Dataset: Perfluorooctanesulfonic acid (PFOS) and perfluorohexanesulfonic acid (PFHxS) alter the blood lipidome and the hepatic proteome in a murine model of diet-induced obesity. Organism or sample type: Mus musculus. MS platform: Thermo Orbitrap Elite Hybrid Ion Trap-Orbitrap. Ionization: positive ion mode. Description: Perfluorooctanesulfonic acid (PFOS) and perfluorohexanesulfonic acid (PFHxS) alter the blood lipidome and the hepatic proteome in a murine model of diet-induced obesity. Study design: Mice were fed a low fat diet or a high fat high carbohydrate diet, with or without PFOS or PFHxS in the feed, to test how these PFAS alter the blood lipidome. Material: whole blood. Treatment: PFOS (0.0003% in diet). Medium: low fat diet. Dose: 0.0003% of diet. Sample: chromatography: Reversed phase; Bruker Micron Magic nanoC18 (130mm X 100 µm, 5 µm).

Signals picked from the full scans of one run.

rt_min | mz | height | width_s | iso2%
2.64 | 439.074 | 1.0e4 | 26 | -
2.64 | 390.961 | 1.0e4 | 26 | -
2.64 | 432.994 | 8.7e3 | 22 | -
2.64 | 420.994 | 4.8e3 | 13 | -
2.64 | 363.023 | 4.4e3 | 13 | -
2.64 | 381.068 | 3.7e3 | 22 | -
2.71 | 374.989 | 2.7e4 | 22 | -
2.71 | 395.048 | 2.1e4 | 29 | -
2.71 | 372.973 | 6.7e3 | 22 | -
2.71 | 396.934 | 6.0e3 | 22 | -
2.79 | 425.288 | 9.9e3 | 37 | -
2.79 | 362.930 | 4.1e3 | 18 | -
2.79 | 391.016 | 3.4e3 | 21 | -
2.79 | 428.930 | 3.3e3 | 24 | -
2.79 | 370.925 | 2.9e3 | 17 | -
2.79 | 451.037 | 2.8e3 | 22 | -
2.79 | 385.003 | 2.3e3 | 17 | -
2.79 | 411.111 | 1.8e3 | 21 | -
2.79 | 401.984 | 1.8e3 | 35 | -
2.79 | 460.957 | 1.6e3 | 21 | -
2.86 | 402.951 | 6.8e3 | 25 | -
2.86 | 470.099 | 5.6e3 | 33 | -
2.86 | 357.007 | 5.0e3 | 19 | -
2.86 | 469.329 | 4.1e3 | 33 | -
2.86 | 400.935 | 4.1e3 | 21 | -
2.86 | 421.329 | 3.7e3 | 17 | -
2.86 | 442.301 | 3.6e3 | 24 | -
2.86 | 452.870 | 2.6e3 | 12 | -
2.86 | 481.154 | 2.6e3 | 22 | -
2.86 | 362.024 | 2.1e3 | 35 | -
2.86 | 454.867 | 1.9e3 | 18 | -
2.86 | 424.996 | 1.8e3 | 18 | -
2.86 | 483.063 | 1.6e3 | 21 | -
2.86 | 368.888 | 1.5e3 | 18 | -
2.86 | 350.864 | 1.5e3 | 22 | -
2.86 | 358.990 | 1.3e3 | 16 | -
2.94 | 776.232 | 3.9e3 | 16 | -
2.94 | 437.088 | 3.7e3 | 12 | -
2.94 | 702.213 | 2.3e3 | 16 | -
2.94 | 929.225 | 2.1e3 | 14 | -
2.94 | 687.200 | 1.5e3 | 20 | -
2.94 | 465.084 | 1.4e3 | 14 | -
2.94 | 560.840 | 1.3e3 | 18 | -
2.94 | 492.052 | 1.2e3 | 26 | -
2.94 | 578.851 | 1.1e3 | 14 | -
2.99 | 1146.325 | 1.6e4 | 14 | 90
2.99 | 380.969 | 1.5e4 | 22 | -
2.99 | 832.240 | 1.3e4 | 16 | 52
2.99 | 430.914 | 1.0e4 | 18 | -
2.99 | 834.219 | 9.7e3 | 16 | 59
2.99 | 1072.306 | 9.2e3 | 14 | 91
2.99 | 998.288 | 9.0e3 | 12 | 67
2.99 | 1220.344 | 7.7e3 | 14 | -
2.99 | 1151.280 | 6.2e3 | 16 | 82
2.99 | 1077.261 | 4.8e3 | 14 | 68
2.99 | 908.237 | 4.6e3 | 16 | 71
2.99 | 906.259 | 4.4e3 | 14 | -
2.99 | 839.174 | 4.3e3 | 16 | -
2.99 | 982.256 | 4.2e3 | 14 | 77
2.99 | 924.269 | 4.0e3 | 12 | 78
2.99 | 560.871 | 3.9e3 | 14 | -
2.99 | 1003.243 | 3.9e3 | 20 | -
2.99 | 1294.362 | 3.7e3 | 16 | 109
2.99 | 585.126 | 3.7e3 | 7 | -
2.99 | 602.974 | 3.1e3 | 18 | -
2.99 | 362.926 | 2.7e3 | 14 | -
2.99 | 864.266 | 2.7e3 | 11 | -
2.99 | 837.195 | 2.7e3 | 14 | -
2.99 | 1227.298 | 2.7e3 | 14 | -
2.99 | 547.118 | 2.4e3 | 7 | -
2.99 | 622.136 | 2.3e3 | 9 | -
2.99 | 980.277 | 2.1e3 | 9 | -
2.99 | 548.116 | 2.1e3 | 9 | -
2.99 | 760.201 | 2.0e3 | 20 | -
2.99 | 782.189 | 2.0e3 | 9 | -
2.99 | 987.211 | 2.0e3 | 9 | -
2.99 | 914.194 | 1.8e3 | 15 | -
2.99 | 608.991 | 1.7e3 | 12 | -
2.99 | 566.888 | 1.7e3 | 9 | -
2.99 | 1300.319 | 1.7e3 | 9 | -
2.99 | 842.172 | 1.5e3 | 9 | -
2.99 | 536.910 | 1.4e3 | 12 | -
2.99 | 531.022 | 1.4e3 | 14 | -
2.99 | 1077.304 | 1.4e3 | 20 | -
2.99 | 546.825 | 1.3e3 | 24 | -
2.99 | 686.182 | 1.2e3 | 11 | -
3.04 | 414.270 | 1.0e4 | 8 | -
3.04 | 516.944 | 3.8e3 | 18 | -
3.04 | 473.017 | 3.6e3 | 22 | -
3.04 | 424.897 | 3.3e3 | 22 | -
3.04 | 490.853 | 2.2e3 | 20 | -
3.04 | 532.909 | 2.2e3 | 16 | -
3.04 | 492.884 | 1.9e3 | 14 | -
3.04 | 492.983 | 1.3e3 | 12 | -
3.06 | 538.162 | 1.8e4 | 25 | 10
3.06 | 542.120 | 1.0e4 | 33 | -
3.06 | 684.202 | 8.9e3 | 20 | 34
3.06 | 543.116 | 5.9e3 | 33 | -
3.06 | 527.068 | 5.1e3 | 25 | -
3.06 | 613.180 | 4.3e3 | 25 | -
3.06 | 358.071 | 3.2e3 | 20 | -
3.06 | 601.087 | 2.8e3 | 20 | -
3.06 | 758.221 | 2.6e3 | 18 | -
3.06 | 617.135 | 2.0e3 | 20 | -
3.06 | 908.258 | 1.9e3 | 9 | -
3.06 | 689.157 | 1.9e3 | 20 | -
3.06 | 557.094 | 1.7e3 | 20 | -
3.06 | 414.839 | 1.5e3 | 25 | -
3.06 | 448.957 | 1.3e3 | 14 | -
3.06 | 506.832 | 1.3e3 | 26 | -
3.06 | 624.236 | 1.3e3 | 9 | -
3.06 | 564.835 | 1.2e3 | 14 | -
3.06 | 492.817 | 1.1e3 | 15 | -
3.06 | 354.873 | 1.1e3 | 16 | -
3.06 | 543.100 | 1.1e3 | 8 | -
3.09 | 564.074 | 2.6e3 | 216 | -
3.09 | 374.102 | 1.7e3 | 35 | -
3.09 | 565.071 | 1.6e3 | 184 | -
3.09 | 374.080 | 1.2e3 | 56 | -
3.09 | 402.964 | 1.2e3 | 8 | -
3.12 | 522.116 | 1.1e3 | 23 | -
3.12 | 373.044 | 9.7e2 | 24 | -
3.20 | 593.158 | 2.7e4 | 36 | 27
3.20 | 1112.289 | 2.3e4 | 19 | 57
3.20 | 1111.288 | 2.1e4 | 19 | -
3.20 | 577.126 | 1.8e4 | 24 | 28
3.20 | 889.232 | 1.8e4 | 19 | 57
3.20 | 963.251 | 1.6e4 | 19 | 73
3.20 | 1185.307 | 1.2e4 | 19 | 103
3.20 | 667.176 | 1.1e4 | 22 | 35
3.20 | 741.195 | 7.3e3 | 21 | 37
3.20 | 800.183 | 5.8e3 | 19 | 44
3.20 | 447.100 | 5.2e3 | 21 | 23
3.20 | 651.145 | 4.8e3 | 23 | 43
3.20 | 595.137 | 2.4e3 | 21 | -
3.20 | 725.164 | 1.6e3 | 22 | -
3.20 | 1335.344 | 1.3e3 | 15 | -
3.20 | 637.093 | 1.2e3 | 24 | -
3.20 | 1333.344 | 1.1e3 | 17 | -
3.20 | 947.220 | 9.4e2 | 15 | -
3.27 | 1037.270 | 1.5e4 | 19 | 89
3.27 | 799.182 | 7.0e3 | 19 | -
3.27 | 1259.326 | 5.5e3 | 19 | -
3.27 | 653.124 | 2.5e3 | 85 | 37
3.27 | 523.132 | 2.2e3 | 95 | -
3.27 | 873.201 | 1.6e3 | 17 | 52
3.27 | 669.156 | 1.0e3 | 21 | -
3.30 | 521.118 | 3.2e3 | 21 | -
3.38 | 507.101 | 1.5e3 | 196 | -
3.41 | 430.888 | 9.6e3 | 7 | 81
3.41 | 428.891 | 4.5e3 | 7 | -
3.41 | 434.882 | 3.3e3 | 9 | -
3.66 | 482.855 | 9.9e2 | 34 | -
3.72 | 430.853 | 1.5e3 | 25 | -
3.72 | 382.837 | 1.5e3 | 9 | -
3.77 | 483.076 | 1.1e3 | 153 | -
3.81 | 560.871 | 2.3e3 | 31 | -
3.81 | 430.914 | 2.2e3 | 34 | -
3.81 | 380.969 | 2.0e3 | 38 | -
3.81 | 364.944 | 1.2e3 | 32 | -
3.81 | 566.828 | 9.9e2 | 31 | -
3.83 | 424.897 | 2.9e3 | 37 | -
3.83 | 436.890 | 1.9e3 | 38 | -
3.86 | 454.901 | 2.1e3 | 37 | -
3.88 | 459.172 | 1.3e3 | 131 | -
3.88 | 516.944 | 1.3e3 | 25 | -
4.03 | 433.047 | 1.0e3 | 79 | -
4.03 | 364.974 | 9.4e2 | 35 | -
4.05 | 430.888 | 1.2e4 | 15 | 82
4.05 | 434.882 | 4.0e3 | 13 | -
4.05 | 443.141 | 1.3e3 | 98 | -
4.07 | 428.891 | 6.2e3 | 15 | -
4.07 | 540.158 | 2.0e3 | 133 | -
4.07 | 452.870 | 1.9e3 | 15 | -
4.10 | 469.329 | 9.9e2 | 46 | -
4.15 | 538.162 | 1.7e4 | 161 | -
4.15 | 612.180 | 1.0e4 | 162 | -
4.15 | 371.316 | 3.0e3 | 24 | -
4.15 | 527.069 | 2.6e3 | 154 | -
4.17 | 393.297 | 7.3e3 | 41 | -
4.17 | 447.123 | 5.3e3 | 115 | -
4.17 | 414.270 | 3.4e3 | 50 | -
4.17 | 454.867 | 1.9e3 | 16 | -
4.17 | 392.288 | 1.4e3 | 53 | -
4.17 | 389.251 | 9.6e2 | 12 | -
4.20 | 601.087 | 2.2e3 | 154 | -
4.24 | 465.143 | 2.0e3 | 158 | -
4.24 | 409.114 | 9.4e2 | 46 | -
4.31 | 539.161 | 5.0e3 | 161 | -
4.31 | 550.217 | 1.7e3 | 143 | -
4.34 | 537.165 | 2.6e4 | 161 | -
4.34 | 528.069 | 1.2e3 | 102 | -
4.34 | 508.083 | 1.0e3 | 17 | -
4.34 | 544.118 | 9.7e2 | 97 | -
4.45 | 613.181 | 3.7e3 | 161 | -
4.45 | 522.113 | 1.3e3 | 74 | -
4.45 | 481.154 | 1.2e3 | 48 | -
4.45 | 476.199 | 1.1e3 | 148 | -
4.50 | 393.083 | 1.0e4 | 191 | -
4.50 | 616.139 | 1.6e3 | 108 | -
4.52 | 555.173 | 9.6e2 | 113 | -
4.73 | 541.121 | 1.1e4 | 143 | -
4.73 | 624.236 | 1.4e3 | 150 | -
4.73 | 617.137 | 1.0e3 | 82 | -
4.75 | 684.203 | 1.1e4 | 153 | -
4.75 | 758.221 | 2.3e3 | 157 | -
4.75 | 687.200 | 1.6e3 | 75 | -
4.75 | 760.219 | 1.2e3 | 69 | -
4.81 | 432.885 | 8.3e3 | 16 | 47
4.81 | 428.891 | 5.1e3 | 10 | -
4.81 | 452.870 | 4.3e3 | 10 | -
4.81 | 454.867 | 3.0e3 | 10 | -
4.81 | 456.864 | 1.4e3 | 22 | -
4.89 | 1147.326 | 1.2e4 | 10 | -
4.89 | 834.220 | 7.0e3 | 35 | 47
4.89 | 776.580 | 6.5e3 | 8 | -
4.89 | 734.569 | 5.3e3 | 8 | -
4.89 | 832.240 | 4.9e3 | 40 | 48
4.89 | 1000.287 | 4.8e3 | 8 | -
4.89 | 748.548 | 4.3e3 | 8 | -
4.89 | 924.270 | 3.6e3 | 38 | -
4.89 | 906.259 | 3.1e3 | 38 | 56
4.89 | 858.205 | 3.1e3 | 35 | -
4.89 | 792.575 | 2.9e3 | 8 | -
4.89 | 777.232 | 2.6e3 | 10 | -
4.89 | 742.195 | 2.6e3 | 58 | -
4.89 | 909.239 | 2.5e3 | 35 | -
4.89 | 1295.363 | 2.4e3 | 8 | -
4.89 | 892.230 | 2.1e3 | 35 | -
4.89 | 984.255 | 2.0e3 | 10 | -
4.89 | 864.267 | 1.7e3 | 10 | -
4.89 | 980.278 | 1.5e3 | 17 | -
4.89 | 839.175 | 1.4e3 | 14 | 71
4.89 | 584.127 | 1.4e3 | 16 | -
4.89 | 637.093 | 1.1e3 | 41 | -
4.89 | 633.150 | 1.1e3 | 27 | -
4.89 | 725.164 | 1.1e3 | 22 | -
4.89 | 727.143 | 1.0e3 | 19 | -
4.93 | 852.230 | 3.8e3 | 16 | 52
4.93 | 857.185 | 2.1e3 | 13 | 50
4.93 | 644.718 | 2.1e3 | 59 | -
4.93 | 595.137 | 1.9e3 | 33 | -
4.93 | 546.750 | 1.8e3 | 17 | -
4.93 | 562.715 | 1.5e3 | 35 | -
4.93 | 880.225 | 1.4e3 | 17 | -
4.93 | 448.099 | 1.4e3 | 40 | -
4.93 | 666.699 | 1.3e3 | 50 | -
4.93 | 584.697 | 1.3e3 | 146 | -
4.93 | 669.156 | 1.2e3 | 30 | -
4.93 | 568.732 | 1.1e3 | 55 | -
4.93 | 540.733 | 1.1e3 | 59 | -
4.93 | 764.667 | 1.0e3 | 68 | -
4.93 | 781.188 | 1.0e3 | 38 | -
4.93 | 442.766 | 9.7e2 | 24 | -
4.95 | 543.117 | 2.7e3 | 162 | -
4.95 | 521.119 | 2.6e3 | 36 | -
4.95 | 524.768 | 2.2e3 | 64 | -
4.95 | 759.222 | 2.0e3 | 105 | -
4.95 | 404.819 | 1.8e3 | 61 | -
4.95 | 801.162 | 1.4e3 | 13 | -
4.95 | 449.096 | 1.2e3 | 50 | -
4.95 | 704.646 | 1.1e3 | 58 | -
4.95 | 597.133 | 1.0e3 | 95 | -
4.99 | 615.139 | 3.6e3 | 129 | -
4.99 | 686.200 | 3.4e3 | 153 | -
4.99 | 441.298 | 2.1e3 | 126 | -
4.99 | 689.158 | 1.6e3 | 24 | -
4.99 | 426.801 | 1.2e3 | 21 | -
4.99 | 625.236 | 9.4e2 | 51 | -
5.01 | 741.195 | 4.3e3 | 46 | -
5.07 | 999.289 | 5.4e3 | 24 | -
5.07 | 908.238 | 3.0e3 | 35 | -
5.07 | 436.090 | 3.0e3 | 27 | -
5.07 | 778.230 | 2.3e3 | 27 | -
5.07 | 628.195 | 2.0e3 | 21 | -
5.07 | 437.088 | 1.8e3 | 21 | -
5.07 | 629.193 | 1.4e3 | 40 | -
5.07 | 395.062 | 1.1e3 | 117 | -
5.07 | 744.192 | 1.0e3 | 18 | -
5.07 | 688.682 | 9.8e2 | 76 | -
5.07 | 866.246 | 9.6e2 | 33 | -
5.10 | 702.213 | 2.3e3 | 36 | 46
5.10 | 837.218 | 2.0e3 | 35 | -
5.10 | 910.236 | 1.9e3 | 24 | -
5.10 | 1151.325 | 1.7e3 | 27 | -
5.10 | 584.627 | 1.6e3 | 27 | -
5.10 | 865.267 | 1.5e3 | 27 | -
5.10 | 1002.287 | 1.1e3 | 43 | -
5.10 | 350.987 | 9.8e2 | 131 | -
5.22 | 430.888 | 1.2e4 | 9 | -
5.22 | 432.885 | 9.4e3 | 9 | -
5.22 | 428.891 | 6.0e3 | 9 | -
5.22 | 1220.344 | 5.1e3 | 24 | -
5.22 | 799.183 | 4.3e3 | 16 | 58
5.22 | 1260.326 | 3.9e3 | 16 | 72
5.22 | 452.870 | 3.6e3 | 9 | -
5.22 | 454.867 | 2.7e3 | 11 | -
5.22 | 1151.280 | 2.2e3 | 23 | 80
5.22 | 450.873 | 2.2e3 | 13 | -
5.22 | 1077.262 | 1.8e3 | 23 | 75
5.22 | 1004.244 | 1.7e3 | 27 | 49
5.22 | 1003.244 | 1.4e3 | 21 | -
5.22 | 859.203 | 1.3e3 | 23 | -
5.22 | 621.637 | 1.2e3 | 18 | -
5.22 | 1225.299 | 1.2e3 | 18 | 88
5.22 | 547.118 | 1.1e3 | 33 | -
5.27 | 855.206 | 1.1e4 | 35 | 57
5.27 | 1146.325 | 1.1e4 | 24 | -
5.27 | 1111.288 | 1.1e4 | 23 | 102
5.27 | 1148.326 | 1.0e4 | 24 | 33
5.27 | 1037.270 | 7.2e3 | 24 | 79
5.27 | 1072.307 | 7.0e3 | 24 | 80
5.27 | 963.251 | 6.6e3 | 35 | 67
5.27 | 1185.307 | 5.9e3 | 23 | -
5.27 | 998.288 | 5.7e3 | 24 | -
5.27 | 925.270 | 2.8e3 | 24 | 51
5.27 | 1294.363 | 2.5e3 | 23 | 98
5.27 | 982.256 | 2.5e3 | 39 | -
5.27 | 1228.300 | 9.6e2 | 13 | -
5.31 | 889.232 | 5.7e3 | 35 | 64
5.31 | 1259.326 | 2.7e3 | 23 | -
5.31 | 743.192 | 1.7e3 | 41 | -
5.34 | 776.232 | 4.2e3 | 35 | -
5.39 | 582.102 | 9.3e2 | 54 | -
5.47 | 596.132 | 1.8e3 | 149 | -
5.49 | 450.873 | 1.2e3 | 13 | -
5.52 | 430.888 | 1.2e4 | 12 | 88
5.52 | 428.891 | 5.4e3 | 14 | -
5.52 | 434.882 | 3.6e3 | 13 | -
5.52 | 436.879 | 1.3e3 | 9 | -
5.57 | 799.182 | 3.0e3 | 9 | -
5.71 | 452.870 | 2.5e3 | 7 | -
5.85 | 851.251 | 2.3e4 | 23 | 39
5.85 | 1111.288 | 6.9e3 | 17 | -
5.85 | 1146.325 | 6.8e3 | 17 | 87
5.85 | 1073.307 | 5.0e3 | 15 | -
5.85 | 1186.307 | 4.3e3 | 23 | -
5.85 | 1220.344 | 3.9e3 | 16 | -
5.85 | 834.220 | 3.6e3 | 21 | -
5.85 | 776.232 | 2.6e3 | 21 | -
5.85 | 1115.286 | 2.2e3 | 23 | -
5.85 | 1261.325 | 2.0e3 | 23 | -
5.85 | 858.204 | 1.9e3 | 21 | -
5.85 | 1001.287 | 1.8e3 | 17 | -
5.85 | 1224.344 | 1.3e3 | 21 | -
5.90 | 854.228 | 9.9e2 | 27 | -
6.11 | 850.251 | 2.6e4 | 59 | 50
6.11 | 1146.325 | 5.5e3 | 6 | 92
6.11 | 1111.288 | 5.0e3 | 11 | 80
6.11 | 855.207 | 4.4e3 | 6 | 52
6.11 | 1072.307 | 3.1e3 | 8 | -
6.11 | 963.251 | 3.1e3 | 11 | -
6.11 | 1038.270 | 3.0e3 | 47 | -
6.11 | 1186.308 | 2.6e3 | 27 | -
6.11 | 834.220 | 2.5e3 | 59 | -
6.11 | 1000.287 | 2.2e3 | 44 | -
6.11 | 999.289 | 2.2e3 | 59 | -
6.11 | 819.210 | 1.5e3 | 83 | -
6.11 | 890.233 | 1.5e3 | 72 | -
6.11 | 1295.365 | 1.4e3 | 8 | -
6.11 | 908.238 | 1.4e3 | 11 | -
6.11 | 1224.345 | 1.2e3 | 9 | -
6.11 | 1151.324 | 1.0e3 | 49 | -
6.11 | 1297.365 | 1.0e3 | 6 | -
6.11 | 1151.280 | 9.7e2 | 8 | -
6.11 | 1263.325 | 9.4e2 | 27 | -
6.25 | 436.879 | 1.0e3 | 18 | -
6.28 | 590.714 | 1.5e3 | 141 | -
6.28 | 448.783 | 1.5e3 | 169 | -
6.35 | 726.629 | 9.6e2 | 49 | -
6.37 | 434.882 | 4.1e3 | 14 | -
6.37 | 1037.270 | 3.0e3 | 53 | -
6.37 | 1041.268 | 1.0e3 | 42 | -
6.41 | 430.888 | 1.3e4 | 14 | 87
6.41 | 428.891 | 7.0e3 | 8 | -
6.41 | 452.870 | 2.6e3 | 15 | -
6.41 | 454.867 | 2.1e3 | 14 | -
6.41 | 450.873 | 1.1e3 | 27 | -
6.85 | 452.870 | 2.4e3 | 7 | -
6.85 | 434.882 | 2.1e3 | 7 | -
7.31 | 1146.325 | 4.2e3 | 30 | -
7.31 | 1148.325 | 3.9e3 | 12 | -
7.31 | 1073.308 | 3.1e3 | 9 | -
7.31 | 854.247 | 2.6e3 | 38 | -
7.31 | 999.289 | 2.2e3 | 39 | -
7.31 | 1221.345 | 1.8e3 | 42 | -
7.31 | 436.089 | 1.4e3 | 16 | -
7.31 | 858.205 | 1.1e3 | 36 | -
7.31 | 1262.327 | 9.4e2 | 35 | -
7.56 | 430.888 | 1.3e4 | 8 | -
7.56 | 432.885 | 1.2e4 | 8 | -
7.56 | 428.891 | 5.9e3 | 8 | -
7.56 | 434.882 | 4.2e3 | 8 | -
7.56 | 452.870 | 3.6e3 | 8 | -
7.56 | 454.867 | 2.6e3 | 9 | -
7.56 | 450.873 | 2.0e3 | 8 | -
7.56 | 456.864 | 1.3e3 | 15 | -
8.04 | 428.891 | 3.2e3 | 16 | -
8.04 | 454.867 | 1.5e3 | 12 | -
8.04 | 452.870 | 1.5e3 | 12 | -
